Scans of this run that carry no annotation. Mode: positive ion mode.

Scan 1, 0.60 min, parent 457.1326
mass & abundance \\
457.1310 & 999 \\
166.0885 & 282 \\
120.0825 & 234 \\
166.0734 & 36 \\
121.0852 & 35 \\
241.1075 & 32 \\
156.0782 & 29 \\
140.0688 & 26 \\
317.0885 & 26 \\
167.0906 & 19 \\
168.1238 & 17 \\
229.7823 & 17 \\
88.9000 & 15 \\

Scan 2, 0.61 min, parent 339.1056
mass & abundance \\
339.1046 & 999 \\
120.0809 & 609 \\
166.0862 & 592 \\
139.0521 & 74 \\
182.0836 & 54 \\
110.0726 & 29 \\
136.0771 & 28 \\
131.0830 & 26 \\
167.0916 & 25 \\
125.0612 & 24 \\
121.0853 & 22 \\
131.0499 & 20 \\
165.0570 & 19 \\
185.0445 & 19 \\
159.0768 & 18 \\

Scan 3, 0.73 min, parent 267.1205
mass & abundance \\
167.0701 & 999 \\
209.0786 & 663 \\
136.0618 & 566 \\
123.0822 & 414 \\
109.0664 & 410 \\
169.0516 & 375 \\
120.0823 & 355 \\
99.0454 & 336 \\
89.0611 & 330 \\
81.0709 & 302 \\
95.0504 & 293 \\
153.0556 & 175 \\
95.0866 & 164 \\
141.0920 & 162 \\
87.0451 & 158 \\
125.0612 & 151 \\
97.0658 & 149 \\
85.0298 & 137 \\

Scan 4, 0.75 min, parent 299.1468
mass & abundance \\
299.1457 & 999 \\
181.0518 & 58 \\
241.1085 & 50 \\
87.0454 & 49 \\
283.1727 & 47 \\
281.1412 & 42 \\
89.0610 & 41 \\
187.0302 & 39 \\
151.0404 & 35 \\
191.0248 & 21 \\
167.0722 & 19 \\
109.0662 & 18 \\
81.0710 & 17 \\
95.0502 & 17 \\
181.0866 & 17 \\
205.0540 & 17 \\
166.0880 & 16 \\
273.0668 & 16 \\

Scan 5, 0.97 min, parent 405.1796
mass & abundance \\
245.0694 & 999 \\
217.0746 & 598 \\
199.0639 & 350 \\
227.0588 & 175 \\
263.0799 & 144 \\
246.0726 & 137 \\
359.1737 & 97 \\
341.1628 & 83 \\
235.0849 & 67 \\
218.0777 & 59 \\
167.0698 & 44 \\
227.0912 & 43 \\
200.0667 & 33 \\
323.1526 & 32 \\

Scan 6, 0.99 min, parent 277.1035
mass & abundance \\
149.0232 & 999 \\
259.1146 & 501 \\
235.1734 & 243 \\
143.1077 & 189 \\
225.1145 & 120 \\
179.1087 & 114 \\
217.0775 & 103 \\
109.0662 & 99 \\
171.0863 & 96 \\
99.0454 & 96 \\
167.0715 & 93 \\
241.1101 & 93 \\
125.0610 & 90 \\
199.0658 & 90 \\
125.0971 & 89 \\
95.0504 & 88 \\
81.0710 & 82 \\
144.1027 & 82 \\

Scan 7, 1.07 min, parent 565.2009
mass & abundance \\
188.0704 & 999 \\
205.0969 & 293 \\
146.0599 & 205 \\
189.0738 & 130 \\
206.1034 & 49 \\
188.0471 & 33 \\

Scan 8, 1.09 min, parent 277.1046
mass & abundance \\
149.0234 & 999 \\
259.1142 & 515 \\
114.0916 & 339 \\
235.1728 & 247 \\
81.0710 & 161 \\
95.0868 & 109 \\
259.0881 & 100 \\
85.0297 & 88 \\
95.0501 & 86 \\
109.0661 & 81 \\
189.0226 & 80 \\
97.0295 & 78 \\
179.1080 & 74 \\
203.0247 & 74 \\
111.0817 & 73 \\
97.0660 & 72 \\
177.0929 & 72 \\
167.0728 & 70 \\

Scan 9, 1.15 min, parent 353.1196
mass & abundance \\
353.1206 & 999 \\
103.0404 & 106 \\
85.0296 & 93 \\
127.0398 & 67 \\
114.0925 & 47 \\
335.1274 & 45 \\
145.0509 & 40 \\
230.1423 & 40 \\
185.0446 & 37 \\
99.0451 & 35 \\
184.0759 & 35 \\
163.0612 & 32 \\
104.1082 & 30 \\

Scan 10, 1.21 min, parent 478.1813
mass & abundance \\
159.0763 & 999 \\
176.1029 & 718 \\
303.0867 & 132 \\
113.0725 & 107 \\
151.0410 & 86 \\
160.0819 & 71 \\
115.0882 & 69 \\
177.1087 & 64 \\

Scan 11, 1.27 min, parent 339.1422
mass & abundance \\
339.1414 & 999 \\
184.1723 & 199 \\
208.1083 & 176 \\
181.0863 & 113 \\
190.0989 & 54 \\
281.1036 & 46 \\
185.1746 & 35 \\
323.1502 & 32 \\
137.0613 & 29 \\
277.7421 & 22 \\

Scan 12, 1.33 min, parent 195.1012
mass & abundance \\
195.1041 & 999 \\
89.0602 & 414 \\
107.0859 & 414 \\
149.0960 & 406 \\
137.0597 & 394 \\
177.0909 & 367 \\
135.0441 & 329 \\
109.0664 & 288 \\
135.0804 & 276 \\
95.0496 & 252 \\
151.0754 & 240 \\
131.0873 & 197 \\
153.0910 & 191 \\
179.0696 & 189 \\
93.0703 & 170 \\
107.0494 & 158 \\
121.1015 & 154 \\
116.9664 & 151 \\

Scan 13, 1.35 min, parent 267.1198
mass & abundance \\
245.0101 & 999 \\
209.0785 & 970 \\
199.0274 & 561 \\
99.0456 & 431 \\
109.0663 & 349 \\
209.0149 & 343 \\
123.0821 & 305 \\
227.0256 & 303 \\
89.0612 & 303 \\
207.1033 & 302 \\
123.0450 & 178 \\
121.0660 & 157 \\
95.0505 & 155 \\
191.0720 & 150 \\
97.0661 & 145 \\
251.1285 & 141 \\
111.0819 & 140 \\
207.0685 & 134 \\

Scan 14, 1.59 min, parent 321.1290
mass & abundance \\
303.1414 & 999 \\
304.1500 & 237 \\
99.0450 & 173 \\
280.1789 & 121 \\
223.1347 & 120 \\
139.0403 & 113 \\
111.0819 & 95 \\
165.0927 & 90 \\
305.1401 & 86 \\
241.1454 & 81 \\
89.0612 & 80 \\
109.0658 & 75 \\
97.0661 & 69 \\
123.0452 & 67 \\
231.0565 & 66 \\
79.0554 & 62 \\
86.0612 & 60 \\
239.0604 & 60 \\

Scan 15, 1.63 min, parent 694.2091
mass & abundance \\
139.0389 & 999 \\
283.0596 & 312 \\
287.0548 & 290 \\
301.0698 & 249 \\
439.1013 & 214 \\
421.0925 & 210 \\
299.0559 & 143 \\
591.1498 & 141 \\
259.0648 & 128 \\
271.0638 & 96 \\
245.0481 & 81 \\
422.1027 & 81 \\
179.0358 & 77 \\
140.0441 & 74 \\
163.0408 & 72 \\
288.0609 & 44 \\
440.1118 & 40 \\
255.0674 & 37 \\

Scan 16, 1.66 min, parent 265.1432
mass & abundance \\
175.0753 & 999 \\
135.0804 & 864 \\
247.1364 & 793 \\
119.0856 & 732 \\
99.0445 & 675 \\
161.0961 & 671 \\
203.1066 & 629 \\
121.0651 & 624 \\
109.0651 & 622 \\
159.1170 & 599 \\
95.0495 & 577 \\
147.0805 & 568 \\
165.0915 & 558 \\
175.1116 & 552 \\
187.1117 & 522 \\
145.1010 & 520 \\
105.0704 & 503 \\
229.1224 & 492 \\

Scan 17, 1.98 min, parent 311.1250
mass & abundance \\
211.0752 & 999 \\
253.0899 & 221 \\
212.0784 & 193 \\
225.0910 & 162 \\
251.0946 & 102 \\
275.1059 & 97 \\
251.1161 & 65 \\
269.1172 & 52 \\
201.0434 & 51 \\
249.0944 & 47 \\
151.0390 & 46 \\
252.0984 & 45 \\
257.0961 & 45 \\
293.1206 & 39 \\
95.0507 & 37 \\
183.0810 & 33 \\

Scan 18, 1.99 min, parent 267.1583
mass & abundance \\
209.1171 & 999 \\
267.1613 & 978 \\
249.1482 & 569 \\
99.0445 & 505 \\
191.1066 & 427 \\
167.1066 & 329 \\
123.0807 & 327 \\
231.1376 & 281 \\
109.0650 & 280 \\
149.0961 & 275 \\
189.1301 & 252 \\
125.0598 & 248 \\
207.1411 & 244 \\
111.0807 & 233 \\
95.0495 & 215 \\
107.0858 & 204 \\
121.1013 & 195 \\
249.1156 & 188 \\

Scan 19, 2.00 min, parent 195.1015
mass & abundance \\
195.1042 & 999 \\
107.0495 & 760 \\
89.0603 & 722 \\
135.0805 & 588 \\
163.0753 & 524 \\
151.0390 & 522 \\
95.0496 & 517 \\
167.0726 & 488 \\
109.0650 & 473 \\
151.0755 & 429 \\
137.0598 & 421 \\
137.0977 & 384 \\
107.0858 & 370 \\
93.0704 & 344 \\
179.0702 & 343 \\
125.0599 & 307 \\
179.1090 & 289 \\
99.0445 & 283 \\

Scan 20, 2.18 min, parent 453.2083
mass & abundance \\
453.2092 & 999 \\
123.0455 & 26 \\
167.0720 & 20 \\
394.2186 & 18 \\
273.0779 & 11 \\
181.0510 & 11 \\
137.0611 & 10 \\
184.0753 & 10 \\
435.2244 & 10 \\
139.0404 & 8 \\
87.0452 & 7 \\
109.0659 & 7 \\
412.2563 & 7 \\
153.0933 & 7 \\
104.1083 & 6 \\
99.0454 & 6 \\
395.2170 & 6 \\
287.3336 & 6 \\

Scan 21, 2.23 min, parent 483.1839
mass & abundance \\
483.1839 & 999 \\
137.0597 & 33 \\
303.0867 & 15 \\
184.0761 & 13 \\
102.0927 & 11 \\
138.0649 & 11 \\
177.0204 & 7 \\
123.0451 & 6 \\
153.0556 & 6 \\
167.0708 & 6 \\

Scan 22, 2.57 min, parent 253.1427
mass & abundance \\
253.1410 & 999 \\
217.1222 & 297 \\
235.1325 & 235 \\
121.0649 & 218 \\
109.0651 & 183 \\
99.0444 & 150 \\
81.0705 & 131 \\
95.0860 & 125 \\
107.0858 & 123 \\
175.1142 & 119 \\
199.1117 & 113 \\
95.0495 & 109 \\
189.1272 & 105 \\
209.1203 & 104 \\
135.0822 & 103 \\
147.1186 & 102 \\
111.0820 & 99 \\
97.0652 & 97 \\

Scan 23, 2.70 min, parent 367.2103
mass & abundance \\
367.2093 & 999 \\
236.1391 & 986 \\
218.1285 & 424 \\
237.1424 & 101 \\
99.0444 & 72 \\
315.0854 & 61 \\
349.1991 & 60 \\
148.0504 & 58 \\
219.1318 & 40 \\
109.0651 & 39 \\
95.0495 & 31 \\

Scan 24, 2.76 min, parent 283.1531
mass & abundance \\
99.0444 & 999 \\
283.1514 & 637 \\
183.1015 & 411 \\
165.0908 & 265 \\
97.0652 & 238 \\
207.1014 & 199 \\
125.0598 & 191 \\
137.0959 & 143 \\
123.0805 & 142 \\
139.0753 & 131 \\
95.0859 & 120 \\
265.1428 & 113 \\
109.0650 & 111 \\
93.0703 & 110 \\
95.0496 & 110 \\
111.0806 & 106 \\
101.0600 & 100 \\
107.0858 & 95 \\

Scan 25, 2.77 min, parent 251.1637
mass & abundance \\
169.1222 & 999 \\
125.0962 & 982 \\
133.1012 & 978 \\
93.0704 & 968 \\
123.0806 & 918 \\
99.0445 & 780 \\
175.1117 & 759 \\
233.1534 & 735 \\
111.0807 & 731 \\
85.0654 & 724 \\
109.0663 & 624 \\
151.1117 & 615 \\
107.0858 & 495 \\
95.0859 & 483 \\
135.0805 & 482 \\
105.0702 & 476 \\
119.0857 & 459 \\
109.1015 & 450 \\

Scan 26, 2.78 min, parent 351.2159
mass & abundance \\
351.2204 & 999 \\
99.0444 & 230 \\
293.1788 & 211 \\
125.0962 & 189 \\
183.1016 & 164 \\
333.2112 & 159 \\
123.0806 & 155 \\
149.0961 & 148 \\
209.1167 & 145 \\
195.1013 & 143 \\
109.0650 & 141 \\
107.0859 & 133 \\
153.0930 & 126 \\
111.0807 & 123 \\
93.0703 & 120 \\
167.1065 & 120 \\
236.1393 & 118 \\
95.0859 & 118 \\

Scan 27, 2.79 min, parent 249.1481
mass & abundance \\
249.1508 & 999 \\
93.0703 & 430 \\
133.1011 & 412 \\
123.0805 & 400 \\
125.0963 & 389 \\
99.0444 & 382 \\
169.1222 & 346 \\
85.0652 & 345 \\
109.0650 & 344 \\
191.1062 & 343 \\
107.0858 & 342 \\
189.1272 & 336 \\
233.1535 & 328 \\
145.1010 & 326 \\
231.1376 & 300 \\
151.1116 & 295 \\
135.0804 & 295 \\
159.0804 & 294 \\

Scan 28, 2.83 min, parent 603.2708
mass & abundance \\
415.1635 & 999 \\
245.0694 & 818 \\
263.0799 & 476 \\
416.1668 & 241 \\
227.0584 & 152 \\
246.0727 & 87 \\
264.0832 & 56 \\
417.1677 & 32 \\

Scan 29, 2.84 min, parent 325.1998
mass & abundance \\
325.1977 & 999 \\
99.0444 & 94 \\
95.0859 & 70 \\
109.0650 & 68 \\
123.0805 & 68 \\
125.0962 & 65 \\
107.0858 & 61 \\
109.1015 & 54 \\
81.0704 & 54 \\
93.0703 & 51 \\
85.0653 & 49 \\
76.0399 & 49 \\
95.0495 & 49 \\
121.1013 & 47 \\
149.0960 & 40 \\
133.1011 & 39 \\
163.1115 & 38 \\
251.2004 & 38 \\

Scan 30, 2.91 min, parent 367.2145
mass & abundance \\
184.1695 & 999 \\
185.1729 & 142 \\
127.1118 & 47 \\
349.1984 & 32 \\

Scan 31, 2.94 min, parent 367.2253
mass & abundance \\
184.1694 & 999 \\
185.1728 & 137 \\
127.1118 & 41 \\
349.1986 & 38 \\

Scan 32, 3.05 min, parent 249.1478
mass & abundance \\
249.1506 & 999 \\
191.1065 & 327 \\
131.0856 & 320 \\
145.1012 & 292 \\
99.0445 & 279 \\
123.0807 & 271 \\
85.0653 & 260 \\
109.0651 & 259 \\
231.1383 & 259 \\
171.1167 & 239 \\
173.0961 & 237 \\
107.0859 & 235 \\
105.0702 & 234 \\
93.0703 & 215 \\
175.1118 & 215 \\
133.1014 & 211 \\
95.0860 & 210 \\
233.1535 & 206 \\

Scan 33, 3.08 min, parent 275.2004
mass & abundance \\
149.0962 & 999 \\
135.0804 & 698 \\
107.0858 & 657 \\
123.0805 & 643 \\
99.0444 & 641 \\
109.1027 & 630 \\
109.0651 & 578 \\
147.1167 & 569 \\
119.0858 & 563 \\
95.0860 & 543 \\
81.0704 & 540 \\
189.1302 & 534 \\
133.1029 & 533 \\
93.0703 & 526 \\
121.1014 & 514 \\
125.0961 & 501 \\
159.1190 & 425 \\
97.0652 & 416 \\

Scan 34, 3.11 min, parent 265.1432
mass & abundance \\
265.1418 & 999 \\
99.0444 & 696 \\
249.1480 & 490 \\
109.0650 & 401 \\
95.0496 & 397 \\
247.1370 & 396 \\
123.0806 & 393 \\
107.0858 & 391 \\
121.0652 & 352 \\
149.0959 & 351 \\
205.1223 & 341 \\
231.1375 & 339 \\
209.1170 & 339 \\
93.0704 & 327 \\
121.1014 & 327 \\
135.0806 & 318 \\
191.1092 & 315 \\
95.0860 & 307 \\

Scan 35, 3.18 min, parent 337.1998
mass & abundance \\
337.1981 & 999 \\
109.0664 & 103 \\
125.0963 & 101 \\
99.0446 & 89 \\
95.0506 & 82 \\
95.0861 & 79 \\
123.0807 & 77 \\
111.0807 & 75 \\
165.0934 & 63 \\
215.1309 & 63 \\
135.0806 & 62 \\
107.0871 & 60 \\
149.0982 & 60 \\
127.0771 & 58 \\
93.0705 & 55 \\
153.0933 & 55 \\
81.0704 & 54 \\
85.0654 & 53 \\

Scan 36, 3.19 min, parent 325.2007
mass & abundance \\
325.2039 & 999 \\
99.0445 & 926 \\
137.0597 & 674 \\
125.0962 & 651 \\
123.0806 & 648 \\
109.0651 & 638 \\
95.0860 & 593 \\
163.0753 & 580 \\
107.0859 & 576 \\
135.0806 & 488 \\
95.0496 & 482 \\
119.0857 & 469 \\
93.0703 & 458 \\
97.0652 & 413 \\
153.0930 & 413 \\
111.0808 & 410 \\
109.1015 & 402 \\
289.1840 & 400 \\

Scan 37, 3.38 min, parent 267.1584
mass & abundance \\
99.0445 & 999 \\
249.1483 & 811 \\
209.1173 & 771 \\
107.0872 & 717 \\
121.1014 & 656 \\
135.0807 & 652 \\
123.0822 & 634 \\
85.0654 & 629 \\
81.0704 & 621 \\
93.0704 & 608 \\
95.0860 & 606 \\
109.0651 & 603 \\
111.0808 & 578 \\
231.1374 & 547 \\
149.0963 & 523 \\
191.1067 & 519 \\
167.1069 & 460 \\
163.1121 & 459 \\

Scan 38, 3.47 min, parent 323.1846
mass & abundance \\
323.1891 & 999 \\
99.0458 & 387 \\
135.0825 & 361 \\
109.0665 & 341 \\
123.0823 & 332 \\
86.0980 & 317 \\
107.0872 & 269 \\
95.0871 & 269 \\
149.0985 & 264 \\
153.0932 & 262 \\
83.0507 & 247 \\
91.0558 & 246 \\
93.0715 & 244 \\
81.0713 & 241 \\
137.0980 & 236 \\
119.0874 & 234 \\
95.0507 & 222 \\
133.1031 & 208 \\

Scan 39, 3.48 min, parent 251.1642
mass & abundance \\
251.1630 & 999 \\
133.1012 & 949 \\
125.0962 & 900 \\
93.0704 & 888 \\
107.0858 & 828 \\
123.0806 & 820 \\
247.0848 & 814 \\
99.0444 & 791 \\
109.1027 & 620 \\
109.0651 & 583 \\
155.1066 & 578 \\
95.0860 & 551 \\
175.1117 & 549 \\
147.1167 & 541 \\
151.1117 & 525 \\
81.0704 & 521 \\
95.0496 & 519 \\
127.1133 & 517 \\

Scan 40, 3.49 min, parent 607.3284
mass & abundance \\
607.3291 & 999 \\
109.0664 & 35 \\
125.0978 & 31 \\
107.0868 & 28 \\
95.0505 & 27 \\
167.0720 & 27 \\
83.0505 & 25 \\
97.0662 & 16 \\
133.0873 & 16 \\
119.0870 & 15 \\
165.0921 & 14 \\
184.0750 & 14 \\
149.0974 & 13 \\
123.0817 & 13 \\
155.1080 & 12 \\
153.0923 & 12 \\
135.0820 & 11 \\
95.0868 & 11 \\

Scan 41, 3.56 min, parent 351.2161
mass & abundance \\
351.2140 & 999 \\
293.1740 & 306 \\
183.1016 & 216 \\
209.1168 & 201 \\
333.2054 & 191 \\
167.1064 & 143 \\
99.0444 & 126 \\
149.0959 & 125 \\
107.0858 & 122 \\
93.0703 & 120 \\
165.0932 & 112 \\
123.0806 & 103 \\
125.0961 & 100 \\
109.0650 & 99 \\
294.1777 & 97 \\
251.1252 & 92 \\
127.0756 & 85 \\
121.1014 & 85 \\

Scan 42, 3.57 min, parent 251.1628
mass & abundance \\
251.1617 & 999 \\
93.0703 & 286 \\
133.1012 & 253 \\
125.0962 & 240 \\
123.0805 & 206 \\
151.1117 & 184 \\
175.1116 & 158 \\
85.0653 & 152 \\
99.0444 & 132 \\
109.0651 & 128 \\
233.1532 & 120 \\
107.0859 & 115 \\
105.0702 & 113 \\
169.1223 & 104 \\
95.0859 & 91 \\
81.0704 & 77 \\
147.1168 & 74 \\
149.0960 & 72 \\

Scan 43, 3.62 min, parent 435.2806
mass & abundance \\
435.2772 & 999 \\
377.2302 & 55 \\
173.1172 & 52 \\
417.2627 & 52 \\
125.0962 & 50 \\
109.1014 & 47 \\
167.0703 & 45 \\
335.1825 & 36 \\
123.0806 & 34 \\
109.0650 & 33 \\
99.0442 & 33 \\
95.0859 & 32 \\
107.0860 & 30 \\
95.0497 & 29 \\
93.0704 & 28 \\
97.1016 & 27 \\
181.0493 & 26 \\
155.1080 & 24 \\

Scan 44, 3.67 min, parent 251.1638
mass & abundance \\
251.1630 & 999 \\
169.1222 & 912 \\
93.0704 & 652 \\
133.1012 & 552 \\
151.1117 & 460 \\
111.0807 & 433 \\
123.0807 & 390 \\
107.0859 & 348 \\
85.0654 & 345 \\
99.0446 & 339 \\
109.0651 & 328 \\
175.1143 & 316 \\
81.0704 & 301 \\
125.0964 & 282 \\
233.1540 & 264 \\
147.1169 & 247 \\
95.0870 & 217 \\
119.0857 & 213 \\

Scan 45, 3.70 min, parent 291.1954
mass & abundance \\
125.0962 & 999 \\
107.0859 & 891 \\
149.0981 & 881 \\
93.0704 & 748 \\
109.0651 & 704 \\
123.0821 & 695 \\
135.0805 & 683 \\
99.0445 & 671 \\
119.0871 & 625 \\
147.1187 & 620 \\
145.1011 & 618 \\
95.0860 & 550 \\
163.1119 & 549 \\
81.0704 & 546 \\
127.1134 & 503 \\
273.1895 & 499 \\
205.1254 & 494 \\
275.2049 & 492 \\

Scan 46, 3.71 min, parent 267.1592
mass & abundance \\
99.0445 & 999 \\
267.1622 & 967 \\
249.1482 & 949 \\
209.1170 & 891 \\
107.0858 & 806 \\
95.0860 & 751 \\
123.0806 & 680 \\
231.1382 & 670 \\
85.0653 & 646 \\
111.0807 & 639 \\
125.0962 & 635 \\
149.0981 & 591 \\
121.1013 & 587 \\
93.0703 & 576 \\
109.0650 & 554 \\
81.0705 & 553 \\
163.1118 & 535 \\
167.1067 & 526 \\

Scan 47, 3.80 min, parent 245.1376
mass & abundance \\
125.0963 & 999 \\
189.1121 & 894 \\
97.1016 & 813 \\
226.1799 & 501 \\
107.0859 & 288 \\
83.0861 & 263 \\
124.0872 & 223 \\
81.0705 & 158 \\
227.1829 & 158 \\
171.1018 & 158 \\
180.1749 & 142 \\
135.0805 & 117 \\
126.1014 & 111 \\
93.0713 & 111 \\
227.1314 & 102 \\
190.1156 & 94 \\
79.0556 & 89 \\
109.1016 & 87 \\

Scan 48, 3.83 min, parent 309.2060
mass & abundance \\
99.0445 & 999 \\
291.1949 & 910 \\
125.0977 & 851 \\
123.0806 & 839 \\
107.0859 & 838 \\
127.1119 & 744 \\
309.2095 & 736 \\
99.0819 & 660 \\
109.1027 & 654 \\
149.0981 & 613 \\
151.1137 & 574 \\
93.0704 & 570 \\
121.1012 & 556 \\
275.2050 & 543 \\
95.0859 & 529 \\
205.1221 & 516 \\
109.0651 & 513 \\
105.0702 & 510 \\

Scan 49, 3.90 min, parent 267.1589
mass & abundance \\
267.1565 & 999 \\
249.1486 & 359 \\
209.1171 & 343 \\
99.0444 & 336 \\
95.0860 & 292 \\
107.0858 & 289 \\
81.0705 & 282 \\
121.1014 & 266 \\
231.1380 & 238 \\
123.0807 & 230 \\
125.0963 & 228 \\
93.0704 & 224 \\
85.0654 & 217 \\
167.1068 & 205 \\
149.0963 & 205 \\
109.0652 & 204 \\
97.0652 & 191 \\
191.1068 & 189 \\

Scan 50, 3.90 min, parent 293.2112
mass & abundance \\
95.0860 & 999 \\
107.0858 & 949 \\
93.0704 & 928 \\
99.0445 & 808 \\
275.2050 & 751 \\
109.1027 & 741 \\
81.0704 & 739 \\
123.0807 & 737 \\
293.2156 & 717 \\
127.1134 & 701 \\
149.0962 & 665 \\
277.2209 & 631 \\
125.0962 & 623 \\
109.0664 & 611 \\
151.1117 & 601 \\
121.1013 & 584 \\
147.1167 & 579 \\
119.0858 & 565 \\

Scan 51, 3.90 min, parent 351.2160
mass & abundance \\
351.2144 & 999 \\
99.0445 & 248 \\
107.0859 & 228 \\
109.0652 & 199 \\
125.0963 & 194 \\
123.0804 & 189 \\
93.0703 & 188 \\
95.0862 & 185 \\
333.2112 & 183 \\
149.0961 & 180 \\
119.0857 & 170 \\
121.1013 & 166 \\
133.1012 & 163 \\
153.0911 & 160 \\
81.0705 & 155 \\
209.1202 & 147 \\
167.1090 & 145 \\
111.0820 & 143 \\

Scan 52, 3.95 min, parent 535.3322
mass & abundance \\
535.3284 & 999 \\
137.0598 & 63 \\
125.0963 & 62 \\
107.0858 & 53 \\
309.1662 & 53 \\
227.1267 & 53 \\
517.3160 & 52 \\
89.0604 & 48 \\
419.2420 & 46 \\
251.1248 & 44 \\
109.0653 & 43 \\
477.2872 & 38 \\
99.0445 & 38 \\
95.0498 & 38 \\
93.0703 & 36 \\
119.0855 & 36 \\
123.0806 & 36 \\
149.0959 & 35 \\

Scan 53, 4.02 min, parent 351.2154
mass & abundance \\
351.2141 & 999 \\
99.0445 & 193 \\
95.0859 & 175 \\
109.0651 & 126 \\
93.0703 & 125 \\
107.0859 & 122 \\
123.0821 & 122 \\
125.0962 & 113 \\
119.0871 & 98 \\
135.0804 & 97 \\
151.1118 & 89 \\
163.1119 & 89 \\
183.1019 & 88 \\
121.1014 & 82 \\
105.0703 & 79 \\
133.1012 & 78 \\
111.0809 & 77 \\
333.2117 & 77 \\

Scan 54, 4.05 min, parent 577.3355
mass & abundance \\
577.3347 & 999 \\
125.0960 & 191 \\
123.0806 & 148 \\
107.0859 & 136 \\
97.0651 & 126 \\
141.0910 & 123 \\
99.0444 & 119 \\
227.1313 & 108 \\
111.0807 & 106 \\
109.0651 & 105 \\
83.0497 & 102 \\
95.0495 & 101 \\
463.2698 & 99 \\
93.0713 & 96 \\
95.0859 & 95 \\
189.1146 & 87 \\
167.1064 & 86 \\
163.1120 & 84 \\

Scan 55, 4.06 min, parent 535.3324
mass & abundance \\
535.3285 & 999 \\
125.0961 & 93 \\
335.1818 & 67 \\
107.0858 & 58 \\
419.2429 & 57 \\
137.0597 & 57 \\
401.2164 & 54 \\
477.2851 & 48 \\
149.0957 & 46 \\
109.0652 & 45 \\
517.3173 & 45 \\
213.1143 & 45 \\
99.0442 & 42 \\
227.1266 & 40 \\
135.0803 & 38 \\
95.0862 & 38 \\
83.0496 & 37 \\
143.1063 & 37 \\

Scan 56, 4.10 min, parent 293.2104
mass & abundance \\
151.1116 & 999 \\
209.1170 & 888 \\
95.0496 & 704 \\
107.0870 & 698 \\
81.0704 & 591 \\
99.0444 & 576 \\
123.0806 & 574 \\
95.0859 & 567 \\
99.0808 & 534 \\
93.0703 & 514 \\
119.0858 & 503 \\
147.1167 & 486 \\
127.1118 & 467 \\
109.1014 & 467 \\
149.0959 & 465 \\
133.1012 & 462 \\
277.2202 & 449 \\
275.2048 & 432 \\

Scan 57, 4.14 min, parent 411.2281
mass & abundance \\
125.0962 & 999 \\
99.0444 & 926 \\
107.0859 & 838 \\
95.0860 & 745 \\
109.0650 & 699 \\
123.0805 & 667 \\
127.1134 & 637 \\
109.1014 & 626 \\
240.1590 & 603 \\
163.1139 & 549 \\
153.0929 & 531 \\
135.0804 & 516 \\
133.1011 & 501 \\
81.0704 & 482 \\
119.0857 & 468 \\
95.0505 & 466 \\
195.0995 & 448 \\
127.0754 & 444 \\

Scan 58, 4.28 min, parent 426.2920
mass & abundance \\
240.2319 & 999 \\
241.2354 & 760 \\
242.2383 & 341 \\
381.2421 & 163 \\
243.2416 & 68 \\
275.1276 & 58 \\
95.0860 & 49 \\
426.2938 & 47 \\
99.0455 & 46 \\
125.0963 & 45 \\
107.0859 & 38 \\
123.0805 & 37 \\
109.1015 & 37 \\
183.1769 & 35 \\
183.1042 & 33 \\
81.0705 & 32 \\
399.2530 & 31 \\
382.2467 & 31 \\

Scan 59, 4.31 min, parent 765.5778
mass & abundance \\
240.2320 & 999 \\
241.2355 & 160 \\
343.2954 & 114 \\
240.2092 & 55 \\
365.2776 & 36 \\
240.1983 & 33 \\

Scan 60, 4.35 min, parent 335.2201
mass & abundance \\
335.2187 & 999 \\
107.0858 & 91 \\
125.0977 & 81 \\
95.0860 & 76 \\
93.0704 & 69 \\
151.1137 & 65 \\
317.2159 & 65 \\
81.0704 & 64 \\
109.0651 & 61 \\
123.0821 & 60 \\
149.0963 & 57 \\
109.1028 & 56 \\
111.0807 & 54 \\
85.0662 & 53 \\
121.1014 & 52 \\
99.0446 & 49 \\
95.0496 & 49 \\
133.1028 & 47 \\

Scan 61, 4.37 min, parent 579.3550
mass & abundance \\
579.3520 & 999 \\
125.0964 & 258 \\
463.2671 & 214 \\
107.0871 & 178 \\
95.0860 & 169 \\
83.0862 & 139 \\
213.1152 & 139 \\
149.0961 & 136 \\
93.0703 & 136 \\
95.0498 & 135 \\
111.0807 & 131 \\
109.1017 & 128 \\
109.0664 & 128 \\
81.0704 & 128 \\
227.1312 & 120 \\
184.0733 & 118 \\
135.0807 & 117 \\
97.1019 & 111 \\

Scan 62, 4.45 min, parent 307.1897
mass & abundance \\
205.1222 & 999 \\
289.1801 & 997 \\
99.0445 & 938 \\
291.2001 & 726 \\
107.0858 & 713 \\
163.0753 & 587 \\
135.0804 & 579 \\
123.0806 & 575 \\
95.0860 & 566 \\
93.0703 & 543 \\
125.0963 & 524 \\
81.0705 & 510 \\
193.1223 & 493 \\
121.1028 & 489 \\
99.0809 & 471 \\
109.1015 & 466 \\
133.1013 & 452 \\
109.0663 & 431 \\

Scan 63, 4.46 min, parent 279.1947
mass & abundance \\
149.0257 & 999 \\
81.0714 & 738 \\
95.0872 & 732 \\
109.0665 & 589 \\
151.1140 & 566 \\
109.1030 & 513 \\
99.0821 & 472 \\
107.0873 & 428 \\
93.0716 & 426 \\
95.0507 & 425 \\
261.1894 & 363 \\
163.1144 & 362 \\
99.0458 & 359 \\
105.0717 & 316 \\
121.1031 & 299 \\
133.1032 & 298 \\
135.0825 & 297 \\
123.0824 & 293 \\

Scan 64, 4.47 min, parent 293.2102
mass & abundance \\
107.0858 & 999 \\
125.0962 & 973 \\
95.0859 & 818 \\
93.0703 & 808 \\
151.1117 & 778 \\
81.0704 & 690 \\
121.1013 & 689 \\
123.0806 & 660 \\
109.1015 & 632 \\
277.2205 & 615 \\
99.0455 & 611 \\
99.0809 & 576 \\
119.0857 & 534 \\
135.0805 & 530 \\
109.0651 & 522 \\
135.1169 & 518 \\
133.1013 & 497 \\
137.0959 & 494 \\

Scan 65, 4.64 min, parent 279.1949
mass & abundance \\
125.0598 & 999 \\
149.0233 & 799 \\
95.0859 & 787 \\
81.0705 & 675 \\
93.0703 & 621 \\
107.0859 & 607 \\
109.1015 & 589 \\
121.1013 & 493 \\
109.0663 & 417 \\
111.1171 & 415 \\
135.1169 & 414 \\
149.1325 & 389 \\
133.1028 & 376 \\
165.0934 & 374 \\
99.0808 & 351 \\
183.1016 & 350 \\
127.1134 & 347 \\
261.1890 & 331 \\

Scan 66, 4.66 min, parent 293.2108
mass & abundance \\
151.1116 & 999 \\
275.2000 & 897 \\
107.0859 & 850 \\
95.0860 & 830 \\
81.0704 & 757 \\
93.0703 & 721 \\
121.1028 & 687 \\
133.1012 & 649 \\
163.1116 & 609 \\
99.0808 & 586 \\
95.0495 & 581 \\
119.0857 & 569 \\
109.1015 & 566 \\
125.0961 & 532 \\
123.0806 & 531 \\
137.0961 & 519 \\
105.0703 & 503 \\
149.0960 & 490 \\

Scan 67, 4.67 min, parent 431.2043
mass & abundance \\
133.0649 & 999 \\
134.0682 & 112 \\
297.1331 & 43 \\
111.0443 & 41 \\
107.0858 & 37 \\
83.0497 & 34 \\
129.0547 & 31 \\

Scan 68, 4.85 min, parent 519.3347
mass & abundance \\
519.3326 & 999 \\
125.0963 & 134 \\
95.0860 & 129 \\
81.0704 & 123 \\
107.0858 & 116 \\
109.1014 & 102 \\
93.0704 & 102 \\
121.1013 & 100 \\
149.0962 & 94 \\
133.1012 & 80 \\
119.0859 & 78 \\
99.0445 & 76 \\
123.0807 & 74 \\
109.0650 & 72 \\
97.1016 & 70 \\
95.0497 & 69 \\
137.1325 & 66 \\
227.1262 & 63 \\

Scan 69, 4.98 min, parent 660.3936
mass & abundance \\
227.1317 & 999 \\
125.0980 & 739 \\
189.1152 & 495 \\
109.1030 & 437 \\
107.0873 & 377 \\
95.0872 & 351 \\
97.1029 & 350 \\
163.1143 & 282 \\
81.0714 & 267 \\
93.0715 & 266 \\
121.1031 & 261 \\
149.0983 & 239 \\
119.0874 & 234 \\
133.1032 & 234 \\
123.0823 & 211 \\
99.0457 & 191 \\
83.0871 & 190 \\
153.0934 & 189 \\

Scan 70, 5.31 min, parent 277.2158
mass & abundance \\
81.0705 & 999 \\
95.0860 & 941 \\
93.0703 & 738 \\
107.0858 & 591 \\
135.1169 & 487 \\
121.1014 & 483 \\
109.1015 & 475 \\
79.0548 & 391 \\
179.1429 & 377 \\
151.1117 & 320 \\
149.0233 & 283 \\
133.1012 & 271 \\
105.0703 & 257 \\
91.0547 & 255 \\
119.0857 & 245 \\
149.1324 & 237 \\
99.0808 & 237 \\
123.1170 & 230 \\

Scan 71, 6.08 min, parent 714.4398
mass & abundance \\
589.4282 & 999 \\
590.4315 & 394 \\
634.4578 & 129 \\
633.4538 & 126 \\
89.0602 & 52 \\
591.4345 & 46 \\
635.4598 & 36 \\

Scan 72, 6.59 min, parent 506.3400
mass & abundance \\
363.1718 & 999 \\
307.1095 & 675 \\
419.2345 & 533 \\
251.0469 & 389 \\
364.1750 & 332 \\
475.3077 & 235 \\
420.2444 & 159 \\
85.0773 & 85 \\
89.0607 & 83 \\
476.3121 & 65 \\
308.1157 & 64 \\
87.0455 & 57 \\
85.1023 & 49 \\
421.2542 & 47 \\
312.8866 & 43 \\
311.3021 & 41 \\
110.0725 & 40 \\

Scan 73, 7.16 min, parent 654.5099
mass & abundance \\
619.4714 & 999 \\
620.4776 & 492 \\
233.1936 & 406 \\
563.4203 & 195 \\
295.1737 & 160 \\
349.2192 & 121 \\
637.4999 & 86 \\
177.1293 & 86 \\
117.0922 & 79 \\
621.4935 & 76 \\
234.1959 & 73 \\
191.1090 & 72 \\
395.2273 & 66 \\
564.4245 & 65 \\
591.4812 & 64 \\
638.4896 & 56 \\
405.3006 & 55 \\
175.1342 & 55 \\

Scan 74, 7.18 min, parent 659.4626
mass & abundance \\
659.4618 & 999 \\
117.0924 & 134 \\
89.0608 & 60 \\
87.0451 & 45 \\
419.2586 & 44 \\
115.0767 & 41 \\
99.0816 & 41 \\
597.6819 & 36 \\
133.0869 & 36 \\
495.8052 & 32 \\
346.7021 & 32 \\
493.8372 & 32 \\
184.0834 & 30 \\
277.7599 & 29 \\
169.8931 & 28 \\
85.1029 & 28 \\
175.1351 & 27 \\

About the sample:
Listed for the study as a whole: Homo sapiens, environmental samples
Acquired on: Orbitrap (Q-Exactive)
Study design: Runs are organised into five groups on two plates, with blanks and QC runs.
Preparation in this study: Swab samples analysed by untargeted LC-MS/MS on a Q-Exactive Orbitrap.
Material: swab
